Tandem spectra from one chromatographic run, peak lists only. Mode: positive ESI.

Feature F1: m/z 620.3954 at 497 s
strong (>30%): 96.9411 229.2140 249.1709 493.5548 539.9914 554.3723 554.8613 561.9307 577.9006 618.4004

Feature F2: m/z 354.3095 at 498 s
strong (>30%): 313.2930 331.3032
medium (5-30%): 295.2782 314.2957 332.3073 333.3055 336.3065 349.3038
weak (<5%): 100.0614 113.0760

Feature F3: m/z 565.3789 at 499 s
strong (>30%): 133.0851 283.2849 310.3079
medium (5-30%): 117.0881 228.1172 282.2663 282.2796 309.3268 314.3458 533.8783

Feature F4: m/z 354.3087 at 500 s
strong (>30%): 331.3028 332.3076
medium (5-30%): 99.0649 145.1042 295.2827 313.2913 314.2962 333.3056 336.3134 349.3124

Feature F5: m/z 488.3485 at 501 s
strong (>30%): 89.0625 133.0845 177.1116
medium (5-30%): 87.0435 117.0933 199.1227 221.1339 265.1667 341.3421 477.8437

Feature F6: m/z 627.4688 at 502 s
strong (>30%): 261.2206
medium (5-30%): 85.1016 135.0771 262.2245 285.0085 291.2149 310.2176 319.2654 320.2694
weak (<5%): 175.1376

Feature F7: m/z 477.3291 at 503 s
strong (>30%): 90.0625 98.9842 177.1147 188.1017 232.1310 257.1910 297.3264 351.2014 419.1462 421.2454

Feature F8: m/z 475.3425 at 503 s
strong (>30%): 89.0585 125.1388 133.0854 177.1125 254.1382 283.2026 333.1906 391.1849 415.1425 463.2591

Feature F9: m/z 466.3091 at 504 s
strong (>30%): 89.0583 133.0860 177.1101 188.1014 221.1433 250.9268 265.1664 437.2073 464.3369
medium (5-30%): 226.0446

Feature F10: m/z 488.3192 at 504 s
strong (>30%): 115.0335 141.1575 153.0641 184.8918 219.1562 221.0657 221.1287 243.1298 450.9908 478.8580

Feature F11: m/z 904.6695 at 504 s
strong (>30%): 89.0581 133.0870 159.1021 177.1155 237.0710 252.1765 620.4283 635.3822 707.4464 887.6464

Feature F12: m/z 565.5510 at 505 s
strong (>30%): 282.2786 299.3051 310.3092 311.3184 327.3287
medium (5-30%): 228.1097 281.2983 283.2768 309.3239 328.3381

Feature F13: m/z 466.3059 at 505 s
strong (>30%): 89.0593 208.8937 228.0112 258.1409 276.8697 300.0714 356.0839 366.8114 404.8313 447.3240

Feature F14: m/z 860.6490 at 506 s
strong (>30%): 89.0398 101.0671 177.1091 233.1817 322.2264 343.2648 403.2966 596.8524 615.8542 844.6333

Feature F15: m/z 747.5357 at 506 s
strong (>30%): 157.1185 233.1744 372.7366 375.3302 660.3522 665.9377 690.7666 737.9885 744.4868 745.5234

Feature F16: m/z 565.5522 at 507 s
strong (>30%): 282.2802 310.3088
medium (5-30%): 281.2935 299.3047 300.2390 309.3317 311.3138 327.3364 328.3373
weak (<5%): 283.3031

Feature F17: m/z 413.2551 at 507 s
strong (>30%): 256.7835 297.2525 301.1379 328.1049 377.2300 393.2160 411.3497
medium (5-30%): 276.8716 366.0609 366.2749

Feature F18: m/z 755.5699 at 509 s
strong (>30%): 89.0573 139.0872 161.1180 386.3782 405.9655 496.2622 559.5225 605.3725 752.5317 753.5641

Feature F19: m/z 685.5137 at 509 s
strong (>30%): 261.2241 262.2220 319.2651
medium (5-30%): 192.1319 193.1226 297.3195 677.4142 683.4533 683.5421 685.5118

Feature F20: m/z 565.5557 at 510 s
strong (>30%): 282.2783 310.3120 565.5637
medium (5-30%): 281.2998 283.2789 299.3096 309.3250 311.3129 327.3323
weak (<5%): 228.1177

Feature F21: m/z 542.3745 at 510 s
strong (>30%): 115.1115 173.1514 174.1546 231.1971 243.1768 429.2785 430.2853
medium (5-30%): 131.0847 333.1860 503.3697

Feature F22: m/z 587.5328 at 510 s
strong (>30%): 117.0973 226.0960 263.2498 277.2090 413.2698 440.2303 549.3593 570.4498 584.0532 585.4346

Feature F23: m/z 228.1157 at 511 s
strong (>30%): 115.9617 141.9393 163.9597 188.9046 191.1751 211.1303

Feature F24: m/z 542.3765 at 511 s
strong (>30%): 81.0311 115.1109 117.0907 173.1536 174.1522 331.2075 427.3065
medium (5-30%): 101.0941 233.1758 272.1942

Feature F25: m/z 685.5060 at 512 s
strong (>30%): 261.2208 319.2648
medium (5-30%): 117.0904 127.1478 135.0790 193.1240 262.2254 309.2075 320.2632 377.3004

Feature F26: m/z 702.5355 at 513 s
strong (>30%): 261.2232 262.2233 699.4765
medium (5-30%): 194.1322 233.1702 264.1783 301.2636 319.2569 606.4112 699.9763

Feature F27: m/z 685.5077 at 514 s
strong (>30%): 261.2208 319.2613 320.2684
medium (5-30%): 117.0949 127.1488 163.1119 193.1227 262.2232 301.2564 377.3115

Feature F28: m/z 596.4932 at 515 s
strong (>30%): 127.1476 161.1121 228.1174 232.9222 310.3126 327.2039 333.1925 414.0695 579.4755 594.9405

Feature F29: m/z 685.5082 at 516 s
strong (>30%): 85.0909 101.0959 127.1484 175.1286 261.2193 319.2631
medium (5-30%): 128.1481 251.1688 309.2060 683.4324

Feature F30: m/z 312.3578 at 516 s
strong (>30%): 312.3597
medium (5-30%): 91.0548 228.1004 268.3027
weak (<5%): 229.1813

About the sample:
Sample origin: Homo sapiens
Acquired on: maXis
Preparation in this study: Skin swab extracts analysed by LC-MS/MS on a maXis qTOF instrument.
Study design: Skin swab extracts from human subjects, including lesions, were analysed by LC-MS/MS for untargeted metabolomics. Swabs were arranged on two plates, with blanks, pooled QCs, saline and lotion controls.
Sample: material: skin swab extract
Dataset: skin swabs
Accession: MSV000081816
